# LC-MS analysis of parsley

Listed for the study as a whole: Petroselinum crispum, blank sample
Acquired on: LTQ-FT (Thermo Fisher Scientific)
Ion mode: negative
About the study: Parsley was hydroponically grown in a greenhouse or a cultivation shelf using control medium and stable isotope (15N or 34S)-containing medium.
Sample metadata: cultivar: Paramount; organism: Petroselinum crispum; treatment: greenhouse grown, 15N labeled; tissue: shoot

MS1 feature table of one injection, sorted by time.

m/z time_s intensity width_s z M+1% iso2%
925.283 2006 3.8e4 20 1 39 7
841.267 2006 2.2e4 15 1 38 -
549.183 2008 3.1e4 22 1 26 -
725.215 2008 2.1e4 38 1 32 -
769.313 2008 1.8e4 24 1 39 -
903.371 2011 6.4e4 14 1 33 11
569.209 2011 3.0e4 16 1 24 -
843.314 2011 2.4e4 19 1 39 -
903.335 2011 2.3e4 19 1 37 7
873.324 2011 2.1e4 19 1 48 -
947.360 2011 1.7e4 14 1 44 -
791.319 2013 5.2e4 14 1 35 6
479.214 2013 4.9e4 16 1 20 -
845.331 2013 1.9e4 16 1 36 20
801.303 2013 1.7e4 16 1 38 -
367.161 2015 6.4e4 16 1 16 -
413.167 2015 6.1e4 14 1 13 -
465.162 2015 4.3e4 21 1 20 -
419.156 2015 2.2e4 21 1 18 -
503.167 2015 2.0e4 14 1 27 -
539.198 2018 4.1e4 19 1 22 -
793.123 2018 2.4e4 38 - - -
421.172 2020 2.1e4 38 - - -
377.146 2022 9.2e4 16 1 14 -
377.182 2022 1.8e4 45 1 17 -
645.261 2025 7.4e4 14 1 27 7
727.303 2025 2.0e4 14 1 33 -
489.162 2027 1.8e4 19 1 20 -
809.309 2027 1.7e4 14 1 38 -
487.146 2029 3.1e4 23 - - -
595.261 2032 7.9e4 12 1 23 3
649.238 2034 2.5e4 17 1 24 -
495.209 2034 2.0e4 19 1 22 -
535.204 2034 2.0e4 17 1 31 -
489.219 2034 2.0e4 17 1 28 -
647.220 2034 1.7e4 24 1 29 -
739.267 2039 2.5e4 17 1 33 -
881.329 2039 2.4e4 24 1 49 10
909.324 2041 8.0e4 15 1 37 9
621.240 2041 2.3e4 17 1 28 -
467.133 2041 2.1e4 24 1 19 29
855.314 2044 4.4e4 17 1 37 8
853.335 2044 3.8e4 19 1 42 9
323.172 2044 2.2e4 17 1 14 -
494.152 2044 2.1e4 19 - - -
619.188 2044 1.8e4 26 1 26 -
369.177 2046 6.2e4 17 1 13 -
747.235 2046 2.7e4 12 1 31 -
345.119 2048 9.2e4 14 1 11 -
299.114 2048 2.8e4 19 1 15 -
579.157 2048 1.9e4 29 - - -
541.251 2051 4.5e4 14 1 25 -
315.073 2053 5.8e4 35 1 12 -
591.193 2053 2.5e4 21 1 23 -
521.188 2055 6.1e4 21 1 19 -
429.180 2058 9.7e4 14 1 13 2
475.186 2058 4.6e4 14 1 17 7
411.170 2058 4.0e4 14 1 17 -
481.193 2058 2.8e4 17 1 18 -
481.136 2058 1.7e4 31 1 26 -
577.178 2060 6.2e4 19 1 22 -
771.199 2060 5.0e4 12 1 35 10
817.204 2060 5.0e4 12 1 32 -
407.156 2060 3.6e4 38 1 17 16
593.152 2060 2.9e4 15 1 30 -
879.353 2063 2.1e4 12 1 39 -
395.193 2065 2.8e4 17 1 24 -
323.135 2065 2.2e4 14 1 15 -
687.313 2065 1.9e4 10 1 23 -
811.325 2065 1.7e4 19 1 41 -
425.167 2068 6.7e4 14 1 17 -
379.161 2068 6.2e4 17 1 15 -
773.309 2068 2.1e4 16 1 36 -
829.335 2070 7.0e4 14 1 32 8
383.102 2070 4.3e4 25 - - -
689.270 2070 2.9e4 14 1 27 -
837.268 2072 4.3e4 16 1 40 9
765.246 2072 4.2e4 16 1 34 -
833.276 2072 3.2e4 18 1 38 -
451.183 2072 2.5e4 23 1 19 -
207.033 2072 2.4e4 30 - - -
487.146 2072 2.2e4 37 1 28 -
881.293 2072 2.1e4 19 1 49 -
583.262 2072 1.7e4 16 1 39 -
977.408 2074 4.5e4 14 1 40 10
507.209 2074 2.9e4 18 1 24 -
929.351 2077 1.7e4 14 1 44 -
525.183 2079 3.1e4 16 1 19 10
863.377 2079 2.5e4 13 1 42 -
343.104 2079 1.9e4 30 1 19 -
491.120 2079 1.8e4 20 1 28 24
479.214 2079 1.8e4 16 - - -
665.176 2081 3.8e4 20 1 26 -
819.203 2081 2.1e4 18 1 36 -
925.321 2081 2.0e4 25 1 27 -
1223.333 2081 1.9e4 14 1 59 17
611.148 2083 2.3e4 27 1 38 -
897.314 2083 2.2e4 14 - - -
581.625 2083 1.8e4 14 - - -
781.278 2083 1.8e4 23 1 45 -
